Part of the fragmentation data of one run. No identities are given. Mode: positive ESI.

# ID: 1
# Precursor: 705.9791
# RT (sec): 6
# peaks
(367.9117,3)
(443.3529,3)
(446.9388,3)
(464.7657,4)
(524.9021,3)
(530.8936,2)
(594.3049,2)
(602.0074,4)
(603.0206,2)
(630.5587,3)
(639.9681,3)
(644.0107,100)
(644.1904,2)
(644.9413,3)
(645.0208,13)
(646.0051,4)
(649.1151,3)
(649.1534,2)

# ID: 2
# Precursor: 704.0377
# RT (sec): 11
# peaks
(80.9461,2)
(84.0807,4)
(445.0383,3)
(492.8345,2)
(582.0198,2)
(602.0317,2)
(642.8788,3)
(643.8052,3)
(644.0117,100)
(645.0101,16)
(646.0373,4)
(646.6817,3)
(685.9765,3)

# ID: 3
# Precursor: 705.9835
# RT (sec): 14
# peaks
(582.0287,2)
(602.0244,3)
(644.0137,100)
(645.0115,16)
(646.0186,3)
(705.9817,13)

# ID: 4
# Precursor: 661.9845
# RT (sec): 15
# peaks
(96.9220,19)
(98.9188,14)
(112.8935,12)
(114.8920,10)
(191.0729,9)
(206.9001,12)
(216.9234,37)
(218.9220,20)
(219.0282,10)
(226.9544,25)
(232.8962,15)
(234.8967,14)
(264.9094,10)
(280.8969,11)
(288.9268,18)
(400.8256,9)
(403.0050,17)
(464.9763,14)
(476.9414,15)
(538.8778,9)
(625.0104,10)
(659.9855,100)

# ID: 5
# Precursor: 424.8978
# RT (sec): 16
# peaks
(96.9205,28)
(114.8949,11)
(158.9641,12)
(180.9015,15)
(191.0414,20)
(202.8813,15)
(220.9346,31)
(226.9520,14)
(232.8955,28)
(234.8912,11)
(244.8654,12)
(255.0412,17)
(288.9313,27)
(290.8553,21)
(296.8659,25)
(328.8313,13)
(337.0356,13)
(380.9766,13)
(381.0249,100)
(386.0332,12)
(390.9953,12)
(408.9266,11)

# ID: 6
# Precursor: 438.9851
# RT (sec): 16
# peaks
(80.9477,8)
(138.9075,4)
(149.9906,3)
(186.9110,4)
(198.8633,4)
(199.9918,4)
(203.0558,4)
(205.1012,4)
(207.0139,6)
(208.8947,7)
(236.8767,4)
(254.8242,3)
(256.8228,10)
(259.8980,3)
(261.0144,4)
(264.9767,3)
(318.7932,5)
(381.0225,18)
(383.0168,3)
(396.9940,4)
(403.0084,100)
(404.0145,7)

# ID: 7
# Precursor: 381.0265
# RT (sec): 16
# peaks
(80.9470,15)
(140.9035,7)
(164.9316,8)
(196.8680,9)
(198.8625,15)
(199.9916,8)
(200.8611,12)
(203.0543,92)
(204.0533,9)
(206.8951,6)
(207.0161,7)
(221.0642,7)
(254.8248,8)
(255.0304,10)
(262.0838,6)
(264.8490,6)
(267.8551,5)
(284.8938,5)
(323.0259,5)
(335.0262,6)
(337.0423,5)
(381.0240,100)

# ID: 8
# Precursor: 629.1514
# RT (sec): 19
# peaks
(315.0807,13)
(337.0636,100)
(338.0654,13)
(629.1513,7)

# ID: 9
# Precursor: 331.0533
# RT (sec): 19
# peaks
(102.0556,3)
(146.0121,6)
(149.0633,4)
(167.9967,3)
(175.0410,5)
(179.0553,3)
(199.0751,6)
(201.0594,5)
(203.0382,6)
(211.0658,7)
(212.0065,4)
(226.0544,4)
(243.0686,15)
(261.0774,10)
(269.0445,5)
(287.0029,5)
(287.0552,11)
(287.1271,4)
(288.1535,5)
(296.0760,3)
(305.0719,5)
(331.0551,100)

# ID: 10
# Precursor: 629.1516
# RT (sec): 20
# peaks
(315.0818,13)
(337.0631,100)
(338.0646,11)
(629.1559,7)

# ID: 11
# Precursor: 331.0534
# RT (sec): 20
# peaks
(125.9865,3)
(158.0438,3)
(193.0610,4)
(198.0146,4)
(203.0500,4)
(207.0857,3)
(225.0576,12)
(227.0314,3)
(243.0654,23)
(251.0304,7)
(261.0793,4)
(269.0468,8)
(270.0536,4)
(279.0714,3)
(287.0588,14)
(288.0667,4)
(305.0654,18)
(306.0744,6)
(307.0815,3)
(310.0658,3)
(314.1438,3)
(331.0536,100)

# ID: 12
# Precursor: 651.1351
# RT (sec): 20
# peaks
(269.0497,4)
(315.0814,100)
(316.0847,13)
(317.0921,3)
(337.0598,5)
(359.0451,71)
(360.0447,4)
(404.0065,2)
(438.9821,2)
(651.1341,32)

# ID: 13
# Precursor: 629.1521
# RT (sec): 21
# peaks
(204.0262,4)
(315.0802,16)
(337.0627,100)
(338.0650,13)
(339.0661,3)
(403.0058,2)
(629.1517,7)

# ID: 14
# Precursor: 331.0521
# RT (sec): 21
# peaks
(159.0424,20)
(163.0539,17)
(181.0647,38)
(190.0405,21)
(199.0735,23)
(200.0206,16)
(203.0445,35)
(207.0485,57)
(211.9893,22)
(225.0556,49)
(233.0609,20)
(243.0672,60)
(251.0397,18)
(261.0784,15)
(269.0456,53)
(270.9532,19)
(287.0574,59)
(288.0561,18)
(288.1284,16)
(289.0372,16)
(305.0676,100)
(306.0705,19)

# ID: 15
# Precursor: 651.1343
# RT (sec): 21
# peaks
(182.0380,2)
(204.0218,3)
(315.0815,100)
(316.0833,13)
(317.0862,4)
(337.0610,5)
(359.0447,69)
(360.0430,9)
(375.0138,3)
(403.0080,4)
(438.9889,2)
(651.1334,31)

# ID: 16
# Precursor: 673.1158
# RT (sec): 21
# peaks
(133.0971,4)
(138.0539,3)
(199.9911,9)
(204.0249,7)
(257.0756,3)
(315.0810,88)
(316.0900,6)
(317.0788,5)
(337.0623,60)
(359.0460,7)
(375.0043,3)
(378.0094,3)
(381.0277,50)
(454.9588,8)
(456.9553,3)
(460.9681,6)
(462.9728,3)
(479.0134,3)
(494.9716,4)
(544.9502,3)
(671.1122,3)
(673.1149,100)

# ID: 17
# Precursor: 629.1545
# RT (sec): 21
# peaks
(315.0810,14)
(316.0845,3)
(337.0630,100)
(338.0651,10)
(339.0688,2)
(629.1503,9)

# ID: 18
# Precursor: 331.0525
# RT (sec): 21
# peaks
(112.0057,8)
(125.9849,6)
(128.0039,4)
(130.0160,5)
(138.9063,4)
(143.0352,5)
(153.0442,6)
(171.9907,4)
(176.8962,4)
(203.0526,6)
(225.0576,14)
(227.0348,4)
(243.0674,6)
(244.0643,5)
(259.0737,4)
(263.0529,6)
(269.0428,20)
(287.0578,20)
(288.0571,6)
(296.0741,4)
(305.0731,11)
(331.0555,100)

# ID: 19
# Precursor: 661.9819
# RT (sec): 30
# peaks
(203.0514,12)
(250.9175,5)
(276.1518,7)
(316.0574,5)
(331.0528,5)
(331.1492,6)
(353.0295,6)
(369.0033,4)
(369.0269,6)
(393.9491,4)
(478.9859,6)
(480.7410,7)
(522.9282,5)
(594.8946,7)
(613.8441,4)
(621.9941,6)
(622.0408,11)
(634.4493,6)
(659.9838,100)

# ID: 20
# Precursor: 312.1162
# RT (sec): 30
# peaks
(110.0232,26)
(121.0320,20)
(132.1049,29)
(133.0326,52)
(150.0586,100)
(182.0461,32)
(186.0610,32)
(203.0569,32)
(225.0699,22)
(249.0433,30)
(257.0648,28)
(276.0941,25)
(312.1138,22)

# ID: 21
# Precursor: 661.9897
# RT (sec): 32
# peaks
(245.9478,11)
(291.9282,9)
(315.0155,7)
(315.0762,26)
(316.0946,12)
(361.0232,5)
(366.1218,7)
(375.0168,9)
(414.0354,9)
(451.0066,9)
(472.8671,13)
(478.9931,28)
(537.8775,6)
(544.9569,5)
(591.7910,6)
(621.9860,8)
(622.0329,43)
(641.0007,8)
(647.1678,8)
(659.9174,12)
(659.9883,100)
(661.9968,13)

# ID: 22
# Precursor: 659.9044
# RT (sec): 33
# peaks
(98.9200,54)
(161.0153,100)
(203.0571,75)
(276.1472,54)
(386.1399,100)
(436.9095,50)
(463.9619,42)
(522.9601,54)
(533.9335,56)
(542.9246,33)
(546.0760,50)
(552.0512,35)
(582.9406,58)
(659.8950,42)

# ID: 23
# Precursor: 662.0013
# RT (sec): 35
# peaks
(134.9834,16)
(248.9757,7)
(269.1108,7)
(296.8441,7)
(315.0820,13)
(331.0465,8)
(337.0518,8)
(340.9627,6)
(341.9909,8)
(402.0903,5)
(424.6802,6)
(455.9974,8)
(480.0040,6)
(484.7502,6)
(514.0632,8)
(622.0125,10)
(624.8819,8)
(641.3441,5)
(641.8752,8)
(659.9838,100)
(660.1694,8)
(662.0045,20)

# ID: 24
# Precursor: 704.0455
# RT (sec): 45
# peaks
(83.0150,4)
(210.0541,4)
(366.0274,4)
(462.9163,3)
(475.0484,3)
(496.0848,3)
(589.0887,2)
(595.8570,3)
(602.0176,8)
(642.9880,3)
(643.8285,3)
(643.9284,3)
(644.0109,100)
(644.2213,3)
(644.4009,2)
(644.8953,3)
(645.0408,16)
(645.0890,3)
(646.0375,4)
(656.0231,3)
(685.9733,4)

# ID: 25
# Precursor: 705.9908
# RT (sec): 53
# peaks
(461.9539,3)
(572.2525,2)
(590.0782,3)
(602.0217,7)
(621.8668,2)
(622.0263,3)
(642.7175,2)
(644.0107,100)
(644.9036,2)
(645.0060,13)
(645.9930,2)
(646.0253,3)
(704.3756,2)
(705.9854,10)

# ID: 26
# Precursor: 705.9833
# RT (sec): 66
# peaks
(259.8991,5)
(480.8221,3)
(524.7615,3)
(546.9736,3)
(556.7134,2)
(586.8771,2)
(596.6574,3)
(632.4452,3)
(644.0098,100)
(644.2475,3)
(645.0118,22)
(646.0048,5)
(647.4406,4)
(704.4434,2)
(705.9862,10)

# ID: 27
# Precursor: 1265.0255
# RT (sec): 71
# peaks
(293.0194,6)
(644.0103,100)
(645.0015,11)
(672.7286,3)
(782.6598,3)
(896.6848,5)
(957.2330,6)
(975.9313,5)
(1036.8015,11)
(1055.9932,3)
(1079.6115,3)
(1119.9283,4)
(1120.7537,6)
(1122.8210,5)
(1185.6062,5)
(1202.7350,3)
(1208.1674,4)
(1215.7458,4)

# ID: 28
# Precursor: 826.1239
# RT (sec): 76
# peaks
(170.0569,5)
(188.0722,11)
(205.0664,4)
(205.0996,30)
(206.1017,9)
(249.0614,6)
(442.7908,4)
(507.4378,8)
(541.0012,6)
(617.0437,4)
(621.0479,4)
(622.0258,100)
(622.8469,5)
(623.0244,23)
(638.8922,8)
(643.9746,6)
(644.0167,4)
(671.4103,8)
(671.8201,4)
(685.0071,8)
(686.2553,4)
(736.8364,4)

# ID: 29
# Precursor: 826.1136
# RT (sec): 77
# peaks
(188.0723,22)
(189.0736,6)
(204.0591,3)
(205.0709,3)
(205.0996,15)
(374.9627,4)
(413.9766,3)
(434.8404,2)
(458.9959,3)
(474.9770,3)
(590.8130,3)
(622.0306,100)
(622.2466,2)
(623.0345,22)
(624.0134,6)
(644.0184,5)
(644.0944,2)
(680.8870,2)
(684.7529,3)
(724.8459,3)
(730.1513,3)
(788.2543,3)

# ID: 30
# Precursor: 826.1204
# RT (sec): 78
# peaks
(140.0689,4)
(188.0712,21)
(203.0539,3)
(205.0959,22)
(206.0751,3)
(249.0627,6)
(254.9313,2)
(289.9407,3)
(329.9594,2)
(378.8686,2)
(407.0563,3)
(415.9664,3)
(449.4532,5)
(456.0032,4)
(536.7739,2)
(559.0214,3)
(622.0298,100)
(623.0269,7)
(643.8912,3)
(644.0203,4)
(776.8636,3)
(784.7763,3)

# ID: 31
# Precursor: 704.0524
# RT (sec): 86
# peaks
(83.0199,5)
(250.0623,3)
(330.9083,3)
(494.9595,3)
(500.8229,3)
(544.4763,4)
(591.8306,2)
(627.9871,2)
(643.3304,2)
(643.9074,4)
(643.9432,3)
(644.0070,100)
(645.0044,19)
(646.0170,6)

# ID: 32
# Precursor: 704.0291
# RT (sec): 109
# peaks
(83.0185,3)
(86.0952,5)
(169.0035,3)
(334.8482,3)
(498.9457,2)
(564.9207,4)
(578.8359,3)
(588.7427,4)
(606.9832,3)
(622.0264,5)
(643.8426,4)
(644.0069,100)
(645.0154,26)
(646.0696,2)
(648.6199,3)

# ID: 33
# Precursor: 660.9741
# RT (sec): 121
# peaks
(115.0382,72)
(216.8695,68)
(224.0287,72)
(226.9570,94)
(340.8908,83)
(355.9976,72)
(423.7761,70)
(432.9452,83)
(442.9682,74)
(446.9472,68)
(497.2292,94)
(520.8944,70)
(525.8378,70)
(544.7275,98)
(548.9570,70)
(555.7174,70)
(562.3024,62)
(564.0189,83)
(566.7527,94)
(584.9728,64)
(654.6880,100)
(657.9229,91)

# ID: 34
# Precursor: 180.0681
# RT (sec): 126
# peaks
(97.0668,10)
(97.9656,8)
(98.9667,10)
(102.0478,11)
(105.0331,100)
(106.0375,8)
(107.0852,6)
(116.9734,9)
(123.0433,9)
(123.1184,9)
(134.0580,10)
(138.9556,11)
(139.9583,10)
(145.0004,8)
(155.9717,6)
(158.0117,10)
(158.9767,6)
(159.9742,9)
(160.9478,9)
(180.0673,20)

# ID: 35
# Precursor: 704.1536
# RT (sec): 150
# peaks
(98.0544,5)
(168.0669,9)
(173.1317,8)
(175.0861,5)
(186.0760,6)
(201.1245,16)
(204.0890,11)
(206.0655,5)
(215.0495,7)
(274.0888,12)
(292.1048,16)
(293.1020,7)
(393.2596,6)
(428.2473,5)
(506.3008,5)
(567.3323,5)
(590.0992,5)
(592.8134,6)
(619.8282,5)
(644.0148,100)
(645.0135,33)
(676.3280,5)

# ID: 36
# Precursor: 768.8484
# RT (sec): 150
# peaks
(184.1046,16)
(241.1407,12)
(442.1638,12)
(445.2576,16)
(548.8381,11)
(575.3156,14)
(614.6799,17)
(624.3209,14)
(632.2130,18)
(632.8694,15)
(645.3297,25)
(680.0251,11)
(715.8759,15)
(729.8643,11)
(742.1237,19)
(745.8488,13)
(758.4227,11)
(761.2921,11)
(765.0577,11)
(765.8833,16)
(766.0464,12)
(768.8501,100)

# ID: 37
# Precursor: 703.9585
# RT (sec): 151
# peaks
(117.1004,6)
(144.0688,7)
(167.0305,6)
(183.1256,7)
(187.1088,6)
(197.0441,6)
(201.1260,9)
(204.0892,13)
(206.1019,13)
(215.0656,7)
(274.0911,32)
(292.0930,12)
(456.2651,7)
(484.2777,6)
(554.3043,8)
(602.0224,13)
(608.6606,10)
(619.3829,6)
(626.6705,6)
(644.0092,100)
(645.0361,6)
(678.6287,7)

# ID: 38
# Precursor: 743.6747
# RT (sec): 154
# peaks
(87.0566,9)
(129.0985,12)
(226.0874,11)
(230.0834,16)
(240.1310,17)
(382.1711,9)
(383.1648,14)
(505.2684,13)
(505.7737,9)
(561.2972,9)
(573.2787,10)
(578.8066,12)
(591.5724,9)
(644.0104,12)
(654.2944,25)
(680.3513,13)
(707.9106,13)
(732.3293,15)
(735.8528,17)
(737.6729,15)
(738.0052,19)
(743.6795,100)

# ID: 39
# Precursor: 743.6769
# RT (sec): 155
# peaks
(121.0846,9)
(214.1190,9)
(278.0811,9)
(279.0551,9)
(312.1185,9)
(366.1275,8)
(382.1788,17)
(496.7488,8)
(505.7863,12)
(578.3055,11)
(614.8303,9)
(633.2939,10)
(644.0212,9)
(644.0518,10)
(648.6542,9)
(680.3425,13)
(680.8671,8)
(687.8299,9)
(705.9792,12)
(706.9838,12)
(737.6898,17)
(743.6745,100)

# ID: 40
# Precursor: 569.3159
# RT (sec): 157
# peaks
(155.0794,7)
(222.9003,7)
(254.8127,8)
(268.8762,7)
(288.8602,7)
(298.8941,10)
(404.6801,6)
(430.1297,5)
(449.1659,16)
(450.8687,5)
(452.2320,9)
(455.1096,5)
(463.9538,8)
(487.2196,11)
(487.3170,6)
(505.9720,7)
(509.0538,7)
(512.8260,7)
(519.7811,10)
(533.2601,7)
(551.9767,8)
(569.3201,100)

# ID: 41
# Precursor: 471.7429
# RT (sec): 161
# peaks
(216.0661,51)
(243.1123,41)
(246.1909,60)
(278.1357,46)
(280.9241,35)
(306.1167,38)
(308.9603,41)
(324.1520,70)
(337.1483,35)
(350.1522,100)
(352.9490,35)
(378.8704,51)
(384.7727,54)
(390.2174,51)
(416.0750,25)
(420.1889,62)
(430.7833,43)
(434.8052,46)
(442.7601,44)
(452.1980,44)

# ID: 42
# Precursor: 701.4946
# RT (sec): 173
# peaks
(212.8879,5)
(310.9530,4)
(321.1952,5)
(334.7937,4)
(393.0552,4)
(399.9377,3)
(452.9492,4)
(468.9066,4)
(515.0110,4)
(570.7590,4)
(572.1287,4)
(576.7834,4)
(577.8907,4)
(605.4113,6)
(622.8345,4)
(644.0108,100)
(644.9659,8)
(645.0148,7)
(645.7488,3)
(658.7318,3)
(660.7791,3)
(701.4937,50)

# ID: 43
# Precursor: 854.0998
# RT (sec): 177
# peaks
(132.9862,10)
(135.0029,7)
(233.0801,100)
(234.0854,33)
(235.0750,11)
(438.1602,8)
(492.9550,8)
(500.8695,11)
(533.0978,8)
(550.7758,7)
(644.0144,18)
(644.8199,8)
(648.8096,11)
(654.7884,6)
(667.6730,9)
(728.7819,11)
(744.8589,9)
(807.4922,8)
(819.0374,8)
(828.8520,8)
(840.3345,11)
(850.6192,9)

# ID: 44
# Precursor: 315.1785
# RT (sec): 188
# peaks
(150.0616,9)
(170.9310,9)
(171.0126,8)
(227.9704,5)
(229.0422,9)
(255.0025,13)
(273.1041,5)
(275.0136,8)
(295.1544,6)
(308.8903,8)
(313.1284,7)
(315.1779,100)

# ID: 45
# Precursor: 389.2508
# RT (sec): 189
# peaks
(134.9702,11)
(139.0404,7)
(171.1348,7)
(174.9254,8)
(191.9261,6)
(263.9534,11)
(270.9087,7)
(289.1036,4)
(310.0717,7)
(317.1215,8)
(327.1574,6)
(351.1696,9)
(370.0166,8)
(370.8730,6)
(389.2524,100)

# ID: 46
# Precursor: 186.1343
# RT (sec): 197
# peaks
(75.0235,11)
(77.0027,10)
(83.0835,11)
(97.0453,9)
(127.0940,36)
(127.1176,6)
(128.0942,9)
(137.0927,12)
(145.1039,12)
(162.1025,11)
(163.1167,100)
(186.1336,5)

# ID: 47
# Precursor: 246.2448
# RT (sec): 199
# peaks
(83.0213,5)
(122.1093,4)
(124.0879,19)
(132.9651,4)
(195.1375,3)
(203.1158,3)
(206.1444,3)
(246.2448,100)

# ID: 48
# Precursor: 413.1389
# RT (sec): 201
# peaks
(142.9390,100)
(144.9194,9)
(160.9498,9)
(168.8614,9)
(237.0849,8)
(251.1824,8)
(252.1601,7)
(286.0781,5)
(324.2539,10)
(334.9919,10)
(335.0423,9)
(353.1308,5)
(375.0760,7)
(398.2954,9)
(411.3019,12)

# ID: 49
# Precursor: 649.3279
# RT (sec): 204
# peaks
(156.1028,32)
(159.9238,10)
(183.1147,7)
(219.1349,100)
(220.1395,13)
(337.0955,8)
(345.2083,14)
(369.2047,6)
(370.2184,13)
(416.0017,9)
(429.2207,7)
(475.3387,7)
(476.3311,8)
(491.2805,9)
(501.0864,8)
(512.8695,7)
(586.0645,8)
(588.9210,11)
(599.1971,7)
(612.2097,12)
(646.3759,7)
(647.2026,8)

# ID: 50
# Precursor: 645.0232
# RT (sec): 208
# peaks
(80.9373,62)
(219.1329,60)
(269.0936,54)
(337.1113,40)
(370.9324,54)
(393.9839,62)
(410.9189,44)
(417.9071,100)
(419.1644,42)
(419.3388,62)
(431.3009,50)
(468.9166,88)
(545.2621,48)
(551.9677,46)
(568.2873,90)
(568.8712,60)
(582.9814,48)
(602.0286,44)
(623.0882,64)
(623.1968,56)
(631.2783,86)
(643.3804,72)

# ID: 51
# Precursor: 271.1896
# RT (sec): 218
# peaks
(95.0477,5)
(173.1340,7)
(209.0035,3)
(210.1354,4)
(213.1277,5)
(214.8834,5)
(217.1918,7)
(219.1348,6)
(252.9190,7)
(253.1760,6)
(254.2475,5)
(255.1623,4)
(271.1892,100)

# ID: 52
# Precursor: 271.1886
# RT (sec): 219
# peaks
(121.0647,6)
(151.1498,4)
(158.0746,6)
(173.1365,4)
(195.1369,10)
(207.2188,5)
(220.8296,5)
(232.9302,4)
(253.1122,5)
(253.1830,4)
(271.1916,100)

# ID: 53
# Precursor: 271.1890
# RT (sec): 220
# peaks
(101.0377,14)
(163.0378,12)
(252.2011,9)
(256.2625,20)
(271.1894,100)

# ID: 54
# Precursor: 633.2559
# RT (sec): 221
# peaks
(197.0558,7)
(217.0970,6)
(239.1137,9)
(267.1084,7)
(287.1234,8)
(299.1408,34)
(301.1157,14)
(348.9689,7)
(372.1250,8)
(374.7939,8)
(427.1429,17)
(428.1532,8)
(429.1730,16)
(430.1655,15)
(436.9323,7)
(452.9096,7)
(497.8321,8)
(519.8087,8)
(528.9662,9)
(529.4844,8)
(556.1324,7)
(633.2550,100)

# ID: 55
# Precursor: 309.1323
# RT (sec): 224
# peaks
(131.0827,7)
(167.0354,11)
(176.8894,11)
(230.0436,8)
(273.1567,7)
(286.8272,4)
(289.1454,8)
(307.1886,17)
(309.1327,100)

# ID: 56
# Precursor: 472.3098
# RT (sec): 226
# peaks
(143.0846,3)
(278.8971,4)
(289.2269,2)
(289.8883,2)
(290.2164,4)
(295.2326,2)
(297.2291,3)
(356.2569,3)
(364.8905,4)
(379.2171,4)
(397.2671,10)
(436.2656,3)
(454.2892,8)
(455.3041,8)
(461.1003,4)
(472.3053,100)

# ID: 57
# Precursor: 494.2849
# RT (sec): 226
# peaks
(80.9473,12)
(111.1144,14)
(149.1965,6)
(217.0324,10)
(222.8198,12)
(253.1886,14)
(267.0822,10)
(310.8506,6)
(317.2483,9)
(333.2219,7)
(360.0551,10)
(389.1674,9)
(404.2582,7)
(407.8376,11)
(419.1156,10)
(432.8818,7)
(436.2501,9)
(488.9885,15)
(494.2904,100)

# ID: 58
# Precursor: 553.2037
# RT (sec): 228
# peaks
(99.9836,6)
(161.1850,9)
(263.9736,8)
(298.0930,6)
(313.1004,5)
(313.1257,4)
(331.1590,13)
(344.1734,7)
(377.1714,52)
(381.2552,5)
(417.1617,8)
(418.1944,4)
(424.8287,6)
(469.1777,5)
(480.6952,5)
(488.2729,8)
(492.7361,5)
(507.2107,8)
(508.1986,6)
(510.2400,6)
(535.1478,6)
(553.2028,100)

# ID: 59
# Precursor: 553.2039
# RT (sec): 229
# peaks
(155.1061,8)
(322.7789,8)
(329.3499,12)
(341.3023,11)
(350.9285,12)
(356.8637,9)
(377.1715,52)
(378.1821,12)
(379.2473,8)
(384.0583,8)
(404.9039,8)
(414.1941,8)
(428.1730,11)
(452.0590,12)
(460.9887,8)
(470.9466,9)
(482.9012,12)
(487.2018,14)
(494.2811,20)
(507.2064,8)
(515.2567,8)
(553.1981,100)

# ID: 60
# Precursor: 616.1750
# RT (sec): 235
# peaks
(165.9438,15)
(168.0057,17)
(213.9752,19)
(227.9318,16)
(228.9094,19)
(312.9363,15)
(330.1687,23)
(331.9671,28)
(337.1479,14)
(371.9607,17)
(396.8428,14)
(434.9271,15)
(476.7003,18)
(477.9150,20)
(516.7608,22)
(536.8076,17)
(539.9968,39)
(558.0081,19)
(558.6836,17)
(574.6092,15)
(614.5363,26)
(616.1798,100)

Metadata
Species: Homo sapiens
MS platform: maXis
Title: DrugMetabolism
